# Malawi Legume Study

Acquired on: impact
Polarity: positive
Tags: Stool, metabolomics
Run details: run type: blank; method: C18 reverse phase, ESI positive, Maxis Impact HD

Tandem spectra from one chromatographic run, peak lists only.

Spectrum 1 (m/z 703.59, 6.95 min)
86.10(4) 184.07(100) 185.08(5) 245.08(5) 302.16(6)
566.56(6) 567.56(8) 601.20(5) 641.02(5) 644.01(8)
701.52(6) 703.49(5) 703.54(15) 703.58(24)

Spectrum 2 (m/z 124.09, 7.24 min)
87.63(5) 107.06(6) 124.09(100)

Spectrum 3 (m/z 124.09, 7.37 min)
115.97(7) 124.09(100)

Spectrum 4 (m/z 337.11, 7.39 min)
80.94(8) 107.97(6) 154.93(10) 179.18(6) 184.08(7)
218.92(7) 227.14(8) 244.84(5) 278.15(8) 279.15(6)
308.91(5) 317.20(5) 337.06(6) 337.11(100)

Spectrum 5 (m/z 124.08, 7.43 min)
107.06(5) 116.97(5) 124.09(100)

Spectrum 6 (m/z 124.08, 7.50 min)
83.06(5) 116.97(8) 123.96(4) 124.09(100)

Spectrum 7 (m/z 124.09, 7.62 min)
83.06(7) 124.04(5) 124.09(100)

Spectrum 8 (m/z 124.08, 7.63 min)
123.09(15) 124.04(5) 124.09(100) 124.31(4)

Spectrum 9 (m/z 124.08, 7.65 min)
84.01(3) 84.06(3) 115.96(3) 116.97(2) 123.80(3)
123.95(3) 124.06(6) 124.09(100)

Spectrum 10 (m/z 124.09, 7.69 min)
84.04(5) 124.09(100)

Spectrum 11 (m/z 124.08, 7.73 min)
85.07(4) 108.96(2) 124.09(100)

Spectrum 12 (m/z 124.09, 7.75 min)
83.06(16) 114.96(5) 115.97(7) 116.97(5) 124.09(100)

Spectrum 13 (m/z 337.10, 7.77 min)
184.89(7) 208.26(11) 214.09(5) 270.98(5) 275.14(8)
275.22(6) 298.02(5) 298.86(6) 311.91(9) 324.65(5)
337.10(100)

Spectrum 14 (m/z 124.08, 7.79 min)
107.06(3) 115.96(4) 124.06(4) 124.09(100)

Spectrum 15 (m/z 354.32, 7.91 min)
77.00(11) 80.95(10) 118.08(10) 131.09(12) 150.92(11)
184.07(18) 226.95(10) 284.82(11) 308.90(11) 313.30(18)
331.30(100) 332.31(13) 349.30(19) 354.32(37)

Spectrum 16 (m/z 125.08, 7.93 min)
83.06(18) 94.22(11) 108.06(19) 115.96(18) 116.97(18)
125.08(100)

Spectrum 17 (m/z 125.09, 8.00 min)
107.06(6) 115.96(5) 116.97(28) 125.08(100)

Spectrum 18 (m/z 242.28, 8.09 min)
112.05(7) 156.06(7) 179.04(8) 184.89(17) 216.13(6)
220.91(6) 226.19(5) 242.14(10) 242.20(6) 242.24(6)
242.29(100)

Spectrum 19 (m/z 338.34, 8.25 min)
95.08(11) 128.11(8) 135.12(8) 142.12(7) 184.07(8)
184.17(9) 198.19(11) 212.19(7) 247.24(8) 267.92(7)
321.31(9) 338.11(22) 338.29(21) 338.34(100)

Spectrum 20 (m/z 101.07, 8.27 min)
95.06(10) 97.01(8) 98.01(7) 101.07(100)

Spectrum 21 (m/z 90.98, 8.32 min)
79.00(100) 87.99(44) 88.01(43) 91.05(44)

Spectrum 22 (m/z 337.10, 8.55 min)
119.09(7) 132.99(8) 153.02(7) 266.87(8) 269.88(8)
294.98(8) 295.12(10) 297.19(7) 321.32(8) 337.05(6)
337.11(100)

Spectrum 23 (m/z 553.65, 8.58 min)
107.06(8) 184.89(27) 185.89(10) 204.90(7) 282.28(7)
285.81(6) 295.30(7) 298.35(19) 346.80(7) 550.63(100)
550.70(8) 551.63(60) 551.70(14) 553.34(9)

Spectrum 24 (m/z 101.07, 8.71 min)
98.01(16) 101.07(100)

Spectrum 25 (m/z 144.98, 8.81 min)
102.95(3) 102.99(2) 103.96(7) 117.96(3) 117.98(2)
121.97(100) 122.97(7) 123.96(6) 131.96(10) 144.98(38)
145.07(5)

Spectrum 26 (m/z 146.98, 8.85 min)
104.04(4) 122.97(5) 123.96(100) 124.97(12) 125.96(7)
132.97(4) 133.96(28) 146.95(5) 146.98(38) 147.05(6)
147.08(8)

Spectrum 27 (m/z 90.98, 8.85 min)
88.00(100) 89.00(53)

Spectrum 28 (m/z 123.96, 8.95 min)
79.08(1) 83.06(1) 84.08(1) 97.08(1) 116.97(1)
123.96(4) 124.09(100)

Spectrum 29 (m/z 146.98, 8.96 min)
104.04(3) 121.97(10) 122.97(3) 123.96(100) 124.96(4)
133.96(5) 146.94(3) 146.98(20) 147.07(2)

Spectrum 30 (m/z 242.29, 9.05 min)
85.10(16) 107.97(6) 111.11(8) 142.94(7) 174.91(5)
183.18(8) 242.28(100)

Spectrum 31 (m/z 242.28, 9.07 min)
85.10(11) 86.10(3) 107.97(2) 164.08(3) 183.05(5)
184.89(11) 185.89(5) 186.09(4) 198.95(3) 216.10(4)
217.98(4) 224.23(4) 242.13(3) 242.29(100)

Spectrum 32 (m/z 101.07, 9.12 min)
100.07(7) 100.11(4) 101.07(100) 101.11(14) 101.51(12)

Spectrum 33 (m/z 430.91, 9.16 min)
90.98(36) 91.98(9) 107.97(8) 158.96(25) 162.05(10)
169.04(8) 184.89(13) 201.13(9) 226.95(100) 294.98(8)
364.89(7) 428.20(7) 428.23(8) 431.26(10)

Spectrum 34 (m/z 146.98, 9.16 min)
121.97(3) 122.97(2) 123.96(100) 124.96(7) 133.96(14)
146.95(4) 146.98(15)

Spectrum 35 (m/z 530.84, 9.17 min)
90.98(33) 101.07(9) 130.20(9) 154.94(7) 158.96(28)
159.97(19) 190.90(13) 191.90(10) 208.85(9) 226.92(10)
226.95(100) 227.03(13) 227.96(11) 470.14(11)

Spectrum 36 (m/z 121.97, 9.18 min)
121.97(100) 122.06(5) 122.10(19)

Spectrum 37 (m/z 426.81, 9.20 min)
90.64(5) 90.98(100) 107.97(5) 181.08(5) 190.90(5)
206.87(5) 208.91(8) 226.77(6) 226.95(5) 257.03(6)
258.88(13) 312.83(7) 329.18(5) 425.29(5)

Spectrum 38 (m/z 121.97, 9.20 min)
95.06(10) 121.97(100) 122.09(14)

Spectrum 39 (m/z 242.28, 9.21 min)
85.10(4) 90.97(6) 107.95(5) 175.03(3) 184.89(10)
242.08(6) 242.18(3) 242.28(100)

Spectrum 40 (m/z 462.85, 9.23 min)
90.98(20) 120.99(5) 152.01(7) 158.96(100) 182.90(7)
226.95(90) 284.82(8) 300.92(7) 326.80(5) 329.10(5)
418.97(6) 460.40(5) 461.01(6) 461.30(15)

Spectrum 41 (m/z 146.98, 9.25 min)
104.05(3) 121.97(3) 122.97(9) 123.96(100) 124.97(3)
131.96(3) 133.96(11) 146.98(24) 147.13(2)

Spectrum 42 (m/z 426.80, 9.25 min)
90.97(100) 91.16(8) 107.97(10) 123.94(8) 184.88(9)
190.90(43) 226.96(32) 258.89(11) 273.09(7) 310.84(11)
335.86(9) 375.00(7) 378.83(7) 391.22(7)

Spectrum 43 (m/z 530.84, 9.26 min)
90.98(22) 158.96(35) 159.97(8) 190.90(11) 192.92(4)
208.92(9) 226.95(100) 268.96(4) 283.27(4) 284.81(7)
318.89(4) 352.81(4) 353.80(4) 362.78(4)

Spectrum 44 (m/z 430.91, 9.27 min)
90.98(33) 92.98(6) 123.12(8) 158.96(21) 159.97(7)
184.89(21) 226.92(8) 226.95(100) 288.14(5) 294.94(7)
320.87(10) 370.23(7) 428.34(11) 429.26(7)

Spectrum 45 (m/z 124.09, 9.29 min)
83.06(1) 121.96(1) 123.93(1) 123.97(5) 124.05(1)
124.09(100)

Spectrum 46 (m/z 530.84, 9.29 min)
82.95(5) 90.98(39) 91.98(8) 92.98(5) 158.97(22)
190.91(11) 192.90(7) 200.95(8) 226.95(100) 268.83(7)
282.82(5) 327.11(6) 362.93(6) 463.36(5)

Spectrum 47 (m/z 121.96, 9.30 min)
98.01(8) 121.96(100) 122.04(7) 122.07(17) 122.09(7)

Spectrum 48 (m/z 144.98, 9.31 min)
121.97(100) 122.97(3) 123.96(2) 131.96(11) 144.98(22)

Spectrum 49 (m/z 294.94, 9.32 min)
84.04(4) 90.98(100) 91.12(5) 91.98(7) 129.07(6)
158.07(6) 158.96(45) 161.07(6) 226.92(8) 226.95(51)
250.88(4) 252.99(5)

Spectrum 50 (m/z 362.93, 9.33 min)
90.98(67) 92.60(5) 139.05(5) 158.89(5) 158.96(50)
184.89(9) 189.10(7) 226.93(10) 226.95(100) 227.95(11)
275.11(5) 294.93(7) 344.06(5) 361.14(11)

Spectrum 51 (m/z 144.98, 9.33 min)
118.96(2) 121.97(100) 122.97(3) 123.96(3) 129.03(2)
131.94(2) 131.96(14) 144.98(16)

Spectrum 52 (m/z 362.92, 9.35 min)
90.96(5) 90.98(68) 115.96(6) 142.11(7) 158.96(65)
184.89(6) 222.98(9) 226.95(100) 227.96(10) 246.09(5)
280.96(7) 361.15(6) 363.21(6) 363.24(7)

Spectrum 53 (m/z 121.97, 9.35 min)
115.96(17) 121.97(100) 122.08(12) 122.10(19)

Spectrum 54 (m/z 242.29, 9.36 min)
85.10(4) 90.98(6) 107.97(5) 116.96(4) 128.06(3)
133.97(10) 172.97(3) 175.46(4) 184.89(8) 200.17(4)
200.31(3) 201.11(6) 220.86(4) 242.28(100)

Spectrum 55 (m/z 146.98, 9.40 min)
80.94(4) 123.92(3) 123.96(100) 129.02(3) 131.96(3)
132.96(3) 133.96(29) 146.98(33) 147.05(2) 147.09(6)
147.12(2)

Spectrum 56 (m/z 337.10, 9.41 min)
90.98(5) 132.99(16) 152.01(9) 200.95(18) 268.81(13)
273.06(9) 289.90(8) 291.88(5) 337.10(100)

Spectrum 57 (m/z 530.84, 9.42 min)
90.98(27) 94.32(5) 158.96(21) 159.97(4) 184.88(4)
187.90(4) 190.01(4) 226.95(100) 227.95(7) 362.93(14)
409.28(4) 480.47(5) 530.54(7) 530.85(7)

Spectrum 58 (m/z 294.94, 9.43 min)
90.98(97) 91.98(8) 108.99(6) 140.07(6) 158.89(8)
158.96(92) 159.96(6) 160.03(6) 160.97(8) 182.89(6)
226.95(100) 293.17(6)

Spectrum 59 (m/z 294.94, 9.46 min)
90.98(100) 158.96(59) 161.03(7) 173.12(10) 182.89(9)
190.02(7) 226.91(12) 226.95(70) 255.26(10) 293.08(8)
293.15(11) 293.17(8) 295.13(10) 295.16(8)

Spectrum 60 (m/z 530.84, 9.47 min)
90.98(29) 158.96(46) 160.96(4) 191.91(6) 197.98(5)
204.12(5) 208.91(6) 220.99(5) 226.86(6) 226.95(100)
227.95(7) 346.79(4) 395.18(4) 399.24(6)

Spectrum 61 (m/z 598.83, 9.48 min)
90.97(30) 158.96(33) 176.03(11) 223.69(12) 226.95(100)
227.06(12) 242.84(10) 278.97(11) 291.88(11) 336.93(13)
358.97(14) 362.93(56) 430.90(10) 460.15(12)

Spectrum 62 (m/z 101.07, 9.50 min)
84.09(5) 94.64(8) 98.01(7) 99.01(10) 101.07(100)

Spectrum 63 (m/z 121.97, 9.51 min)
99.95(5) 121.92(4) 121.97(100) 122.07(14)

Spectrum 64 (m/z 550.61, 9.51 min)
80.95(4) 82.94(4) 90.98(4) 107.97(4) 216.92(10)
218.92(3) 226.95(10) 282.27(3) 296.34(3) 298.35(11)
413.40(4) 547.39(3) 550.55(3) 550.63(100)

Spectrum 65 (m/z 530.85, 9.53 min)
90.98(28) 133.99(3) 158.96(21) 197.06(3) 226.95(100)
228.97(3) 295.89(3) 299.30(4) 334.02(3) 362.93(8)
457.97(4) 462.90(4) 484.89(3) 530.98(3)

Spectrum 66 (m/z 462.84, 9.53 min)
90.98(71) 91.98(8) 120.99(9) 132.99(6) 158.96(91)
182.89(7) 226.95(100) 283.98(6) 302.84(8) 311.19(7)
393.24(8) 394.97(8) 460.40(7) 461.34(8)

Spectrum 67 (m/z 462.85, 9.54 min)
90.98(74) 156.95(5) 158.96(79) 163.00(4) 184.90(6)
213.32(5) 226.95(100) 228.96(7) 243.95(6) 256.96(9)
284.82(4) 327.88(7) 346.97(5) 463.22(5)

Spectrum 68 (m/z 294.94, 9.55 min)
90.98(82) 127.15(3) 140.07(5) 142.12(4) 158.96(100)
171.00(3) 200.95(3) 226.95(61) 227.96(3) 293.13(4)
295.15(4)

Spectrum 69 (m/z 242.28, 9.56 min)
85.07(4) 85.10(12) 132.99(4) 145.99(4) 159.09(6)
175.03(12) 180.08(5) 180.69(3) 192.87(4) 197.00(7)
242.04(7) 242.25(5) 242.29(100)

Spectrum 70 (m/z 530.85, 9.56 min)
90.98(17) 123.06(3) 158.96(31) 184.89(5) 195.07(3)
226.95(100) 227.95(3) 274.10(4) 326.89(4) 352.83(3)
362.93(3) 363.01(3) 488.79(3) 529.23(3)

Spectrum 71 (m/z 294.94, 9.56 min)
90.98(100) 111.12(4) 158.97(68) 159.09(3) 159.97(3)
161.02(4) 162.97(3) 176.98(4) 182.90(5) 205.11(3)
226.91(4) 226.95(72) 227.11(3) 295.15(5)

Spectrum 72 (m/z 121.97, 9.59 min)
121.97(100) 122.10(47)

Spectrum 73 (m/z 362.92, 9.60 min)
90.98(79) 96.89(6) 126.03(4) 156.98(4) 158.96(69)
192.09(6) 193.00(4) 225.97(6) 226.95(100) 227.96(6)
237.16(4) 294.94(4) 361.15(10) 361.21(7)

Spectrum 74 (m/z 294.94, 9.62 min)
90.98(100) 137.12(4) 151.10(3) 158.92(7) 158.97(78)
191.13(7) 199.99(4) 226.95(56) 241.00(4) 293.18(8)
295.16(4)

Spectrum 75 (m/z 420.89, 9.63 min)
80.95(14) 82.94(29) 90.98(40) 158.96(16) 168.11(11)
216.92(74) 218.92(29) 226.95(54) 227.96(11) 285.82(10)
321.14(14) 350.97(18) 351.05(11) 421.23(100)

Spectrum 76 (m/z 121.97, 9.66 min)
79.05(4) 96.08(3) 100.50(5) 121.97(100) 122.07(6)
122.10(5)

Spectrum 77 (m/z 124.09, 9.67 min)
83.06(3) 123.97(4) 124.03(2) 124.09(100)

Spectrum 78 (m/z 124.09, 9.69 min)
107.06(1) 109.39(1) 123.96(3) 124.09(100)

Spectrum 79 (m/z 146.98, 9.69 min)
80.96(3) 104.03(2) 121.97(6) 122.97(7) 123.96(100)
124.96(4) 133.96(14) 146.98(32)

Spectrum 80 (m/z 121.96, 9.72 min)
80.05(5) 121.97(100) 122.07(4) 122.10(18)

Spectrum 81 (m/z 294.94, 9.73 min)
90.98(96) 158.96(100) 159.97(3) 226.95(64) 295.16(2)

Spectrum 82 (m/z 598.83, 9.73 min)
90.98(26) 158.95(5) 158.96(34) 200.95(13) 226.95(100)
282.82(6) 294.94(17) 352.80(12) 362.85(6) 362.92(14)
392.95(6) 529.23(6) 589.29(6) 596.84(6)

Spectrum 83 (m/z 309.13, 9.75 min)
82.94(8) 90.97(8) 144.10(12) 151.15(8) 158.96(7)
223.95(10) 236.17(6) 238.90(8) 242.86(10) 243.01(7)
250.97(6) 268.99(8) 290.28(8) 309.13(100)

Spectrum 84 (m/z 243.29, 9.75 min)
85.10(41) 90.97(22) 106.95(19) 107.97(56) 134.25(15)
175.96(37) 184.89(16) 233.90(15) 243.08(18) 243.12(24)
243.16(20) 243.29(100)

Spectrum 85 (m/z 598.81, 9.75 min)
90.98(26) 140.08(5) 158.97(12) 226.92(6) 226.95(100)
254.34(5) 281.13(4) 294.94(20) 296.80(5) 321.86(5)
336.93(4) 362.93(34) 430.91(9) 529.06(5)

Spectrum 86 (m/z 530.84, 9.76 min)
90.98(24) 158.93(3) 158.96(27) 175.01(4) 200.95(5)
213.97(3) 226.95(100) 227.96(4) 266.21(3) 352.79(4)
392.25(4) 397.36(4) 486.97(3) 530.85(3)

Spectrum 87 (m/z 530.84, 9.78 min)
90.98(19) 132.99(5) 158.94(10) 158.96(26) 192.90(3)
223.94(3) 226.95(100) 228.96(3) 281.00(4) 361.00(4)
362.93(3) 363.00(3) 394.90(4) 491.43(4)

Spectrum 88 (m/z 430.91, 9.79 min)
90.98(27) 91.98(3) 158.96(20) 159.97(2) 226.95(100)
227.95(3) 294.94(3) 295.01(2) 362.93(3) 363.01(2)
389.20(2) 428.30(5) 428.34(4) 429.29(7)

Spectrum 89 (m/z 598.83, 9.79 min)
90.98(44) 120.85(7) 132.97(6) 158.97(32) 200.95(11)
226.95(100) 294.94(14) 331.18(8) 362.89(7) 362.92(34)
394.88(10) 430.91(12) 461.00(8) 471.60(7)

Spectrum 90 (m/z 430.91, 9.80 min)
90.98(20) 158.96(12) 226.91(3) 226.95(100) 227.96(6)
429.31(3)

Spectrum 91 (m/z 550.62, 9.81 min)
80.95(4) 90.98(8) 132.99(2) 184.89(3) 216.92(2)
226.95(7) 243.94(3) 276.94(3) 296.33(3) 298.34(3)
352.99(3) 364.73(3) 550.36(3) 550.63(100)
